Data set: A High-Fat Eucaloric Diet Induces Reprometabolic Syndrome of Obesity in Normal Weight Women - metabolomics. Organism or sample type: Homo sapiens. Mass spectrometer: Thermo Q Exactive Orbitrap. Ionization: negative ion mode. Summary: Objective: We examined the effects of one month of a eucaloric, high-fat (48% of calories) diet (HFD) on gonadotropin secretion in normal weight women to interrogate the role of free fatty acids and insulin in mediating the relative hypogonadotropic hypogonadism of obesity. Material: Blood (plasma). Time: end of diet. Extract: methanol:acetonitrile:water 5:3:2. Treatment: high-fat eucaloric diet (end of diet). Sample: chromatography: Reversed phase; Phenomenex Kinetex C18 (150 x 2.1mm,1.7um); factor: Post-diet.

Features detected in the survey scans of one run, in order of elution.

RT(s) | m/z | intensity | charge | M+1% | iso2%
110 | 369.029 | 6.9e4 | - | - | -
110 | 196.946 | 6.7e4 | - | - | -
110 | 257.212 | 5.8e4 | - | - | -
111 | 143.107 | 4.8e5 | - | - | -
111 | 375.053 | 3.1e5 | - | - | -
111 | 353.032 | 2.6e5 | - | - | -
111 | 365.057 | 1.2e5 | - | - | -
111 | 416.981 | 1.0e5 | - | - | -
111 | 190.050 | 9.5e4 | - | - | -
111 | 155.082 | 8.5e4 | - | - | -
111 | 379.073 | 7.0e4 | - | - | -
111 | 391.027 | 6.7e4 | - | - | -
111 | 192.911 | 6.2e4 | - | - | -
111 | 397.035 | 5.0e4 | - | - | -
111 | 128.034 | 2.3e5 | - | - | -
111 | 162.019 | 1.4e5 | - | - | -
111 | 163.079 | 1.2e5 | - | - | -
111 | 135.894 | 9.9e4 | - | - | -
111 | 118.931 | 1.8e5 | - | - | -
111 | 355.029 | 1.2e5 | - | - | -
111 | 117.054 | 9.2e4 | - | - | -
111 | 99.044 | 6.3e4 | - | - | -
111 | 225.222 | 6.3e4 | - | - | -
111 | 449.036 | 4.7e4 | - | - | -
111 | 282.991 | 4.5e4 | - | - | -
112 | 359.011 | 4.0e5 | 1 | 16 | -
112 | 297.135 | 3.3e5 | 1 | 24 | -
112 | 343.140 | 3.2e5 | 1 | 18 | -
112 | 321.027 | 2.6e5 | - | - | -
112 | 364.061 | 2.1e5 | - | - | -
112 | 357.156 | 2.1e5 | - | - | -
112 | 174.055 | 1.6e5 | - | - | -
112 | 329.047 | 1.6e5 | - | - | -
112 | 434.991 | 1.6e5 | - | - | -
112 | 380.051 | 1.3e5 | - | - | -
112 | 423.028 | 1.2e5 | - | - | -
112 | 436.989 | 1.2e5 | - | - | -
112 | 435.020 | 1.2e5 | - | - | -
112 | 279.049 | 1.2e5 | - | - | -
112 | 122.974 | 8.1e4 | - | - | -
112 | 482.262 | 8.1e4 | - | - | -
112 | 378.996 | 8.0e4 | - | - | -
112 | 322.082 | 7.6e4 | - | - | -
112 | 211.025 | 7.4e4 | - | - | -
112 | 272.884 | 6.5e4 | - | - | -
112 | 445.009 | 6.3e4 | - | - | -
112 | 431.048 | 6.1e4 | - | - | -
112 | 141.055 | 5.8e4 | - | - | -
112 | 198.931 | 5.2e4 | - | - | -
112 | 361.063 | 5.2e4 | - | - | -
112 | 144.973 | 4.6e4 | - | - | -
112 | 108.005 | 4.3e4 | - | - | -
112 | 223.101 | 3.2e5 | - | - | -
112 | 381.048 | 3.0e5 | - | - | -
112 | 101.059 | 2.7e5 | - | - | -
112 | 425.131 | 2.4e5 | - | - | -
112 | 152.967 | 2.4e5 | - | - | -
112 | 583.257 | 2.2e5 | - | - | -
112 | 76.967 | 2.1e5 | - | - | -
112 | 323.039 | 2.1e5 | - | - | -
112 | 101.023 | 2.0e5 | - | - | -
112 | 134.957 | 1.8e5 | - | - | -
112 | 209.085 | 1.6e5 | - | - | -
112 | 222.071 | 1.3e5 | - | - | -
112 | 505.106 | 1.3e5 | - | - | -
112 | 389.069 | 1.2e5 | - | - | -
112 | 271.229 | 1.0e5 | - | - | -
112 | 127.039 | 9.9e4 | - | - | -
112 | 282.084 | 9.8e4 | - | - | -
112 | 343.995 | 9.3e4 | - | - | -
112 | 142.050 | 9.1e4 | - | - | -
112 | 156.000 | 8.8e4 | - | - | -
112 | 195.139 | 8.3e4 | - | - | -
112 | 315.182 | 8.1e4 | - | - | -
112 | 489.148 | 7.8e4 | - | - | -
112 | 426.999 | 7.7e4 | - | - | -
112 | 348.001 | 7.5e4 | - | - | -
112 | 249.116 | 7.4e4 | - | - | -
112 | 337.055 | 6.9e4 | - | - | -
112 | 74.989 | 6.8e4 | - | - | -
112 | 136.990 | 6.3e4 | - | - | -
112 | 329.109 | 6.2e4 | - | - | -
112 | 304.071 | 6.1e4 | - | - | -
112 | 210.963 | 4.2e4 | - | - | -
112 | 276.054 | 3.2e5 | 1 | 23 | 31
112 | 91.002 | 3.0e5 | - | - | -
112 | 73.028 | 2.7e5 | - | - | -
112 | 87.044 | 2.3e5 | - | - | -
112 | 383.007 | 1.9e5 | - | - | -
112 | 269.212 | 1.1e5 | - | - | -
112 | 280.124 | 9.2e4 | - | - | -
112 | 383.061 | 8.8e4 | - | - | -
112 | 289.077 | 7.5e4 | - | - | -
112 | 66.643 | 6.2e4 | - | - | -
112 | 156.998 | 5.7e4 | - | - | -
113 | 129.054 | 2.8e5 | - | - | -
113 | 357.014 | 2.6e5 | 1 | 25 | -
113 | 115.039 | 2.6e5 | - | - | -
113 | 367.087 | 2.3e5 | - | - | -
113 | 353.071 | 2.3e5 | - | - | -
113 | 222.066 | 2.2e5 | - | - | -
113 | 505.233 | 2.2e5 | - | - | -
113 | 379.018 | 2.0e5 | - | - | -
113 | 71.271 | 1.8e5 | - | - | -
113 | 521.119 | 1.8e5 | - | - | -
113 | 184.915 | 1.6e5 | - | - | -
113 | 243.072 | 1.5e5 | - | - | -
113 | 537.238 | 1.3e5 | - | - | -
113 | 517.270 | 1.3e5 | - | - | -
113 | 360.066 | 1.2e5 | - | - | -
113 | 85.028 | 1.0e5 | - | - | -
113 | 243.078 | 9.7e4 | - | - | -
113 | 268.072 | 9.6e4 | - | - | -
113 | 103.039 | 9.4e4 | - | - | -
113 | 65.141 | 8.6e4 | - | - | -
113 | 263.132 | 7.7e4 | - | - | -
113 | 262.059 | 7.6e4 | - | - | -
113 | 397.022 | 6.5e4 | - | - | -
113 | 389.237 | 5.8e4 | - | - | -
113 | 323.078 | 5.1e4 | - | - | -
113 | 281.089 | 3.4e5 | - | - | -
113 | 135.970 | 3.4e5 | - | - | -
113 | 215.165 | 3.3e5 | - | - | -
113 | 87.007 | 3.0e5 | - | - | -
113 | 182.988 | 1.9e5 | - | - | -
113 | 71.012 | 1.8e5 | - | - | -
113 | 381.103 | 1.8e5 | - | - | -
113 | 74.775 | 1.4e5 | - | - | -
113 | 780.416 | 1.4e5 | 1 | 48 | -
113 | 135.044 | 1.2e5 | - | - | -
113 | 219.041 | 1.2e5 | - | - | -
113 | 383.193 | 1.2e5 | - | - | -
113 | 324.094 | 1.1e5 | - | - | -
113 | 389.015 | 9.0e4 | - | - | -
113 | 369.045 | 8.5e4 | - | - | -
113 | 303.093 | 8.1e4 | - | - | -
113 | 382.049 | 7.8e4 | - | - | -
113 | 113.023 | 7.6e4 | - | - | -
113 | 269.070 | 7.5e4 | - | - | -
113 | 203.056 | 7.2e4 | - | - | -
113 | 263.056 | 6.2e4 | - | - | -
113 | 131.070 | 5.6e4 | - | - | -
113 | 141.091 | 1.9e5 | - | - | -
113 | 223.064 | 1.5e5 | - | - | -
113 | 185.154 | 1.4e5 | - | - | -
113 | 134.024 | 1.2e5 | - | - | -
113 | 223.046 | 1.0e5 | - | - | -
113 | 184.949 | 4.7e4 | - | - | -
114 | 321.174 | 2.5e5 | - | - | -
114 | 112.039 | 1.0e5 | - | - | -
114 | 112.050 | 7.6e4 | - | - | -
114 | 619.289 | 3.0e5 | 1 | 31 | -
114 | 248.080 | 2.5e5 | - | - | -
114 | 243.160 | 2.5e5 | - | - | -
114 | 136.890 | 2.4e5 | - | - | -
114 | 551.254 | 2.3e5 | - | - | -
114 | 297.065 | 2.2e5 | - | - | -
114 | 595.495 | 1.3e5 | 1 | 35 | -
114 | 452.279 | 1.2e5 | - | - | -
114 | 595.289 | 1.1e5 | - | - | -
114 | 169.086 | 9.4e4 | - | - | -
114 | 794.433 | 8.3e4 | - | - | -
114 | 254.151 | 7.1e4 | - | - | -
114 | 303.073 | 6.9e4 | - | - | -
114 | 122.023 | 6.9e4 | - | - | -
114 | 108.005 | 6.5e4 | - | - | -
114 | 149.060 | 6.0e4 | - | - | -
114 | 409.236 | 5.6e4 | - | - | -
114 | 190.954 | 5.0e4 | - | - | -
114 | 88.003 | 4.6e4 | - | - | -
114 | 291.200 | 3.6e5 | 1 | 17 | -
114 | 279.164 | 3.4e5 | - | - | -
114 | 99.924 | 1.9e5 | - | - | -
114 | 166.040 | 1.1e5 | - | - | -
114 | 92.727 | 9.7e4 | - | - | -
114 | 638.369 | 5.7e4 | - | - | -
115 | 225.062 | 3.7e5 | - | - | -
115 | 211.046 | 2.1e5 | - | - | -
115 | 116.931 | 1.2e5 | - | - | -
115 | 222.134 | 7.9e4 | - | - | -
115 | 99.044 | 5.0e4 | - | - | -
115 | 99.007 | 4.7e4 | - | - | -
115 | 138.019 | 3.1e5 | - | - | -
115 | 194.103 | 1.1e5 | - | - | -
115 | 208.118 | 7.5e4 | - | - | -
115 | 255.160 | 7.4e4 | - | - | -
115 | 178.941 | 5.6e4 | - | - | -
115 | 624.315 | 5.5e4 | - | - | -
115 | 183.012 | 5.3e4 | - | - | -
115 | 378.242 | 5.1e4 | - | - | -
115 | 524.300 | 5.1e4 | - | - | -
115 | 143.020 | 4.8e4 | - | - | -
115 | 149.009 | 4.5e4 | - | - | -
115 | 137.023 | 4.3e4 | - | - | -
115 | 230.956 | 4.3e4 | - | - | -
115 | 100.932 | 4.3e5 | - | - | -
115 | 353.201 | 3.8e5 | - | - | -
115 | 172.040 | 3.1e5 | - | - | -
115 | 144.922 | 2.5e5 | - | - | -
115 | 253.093 | 1.7e5 | - | - | -
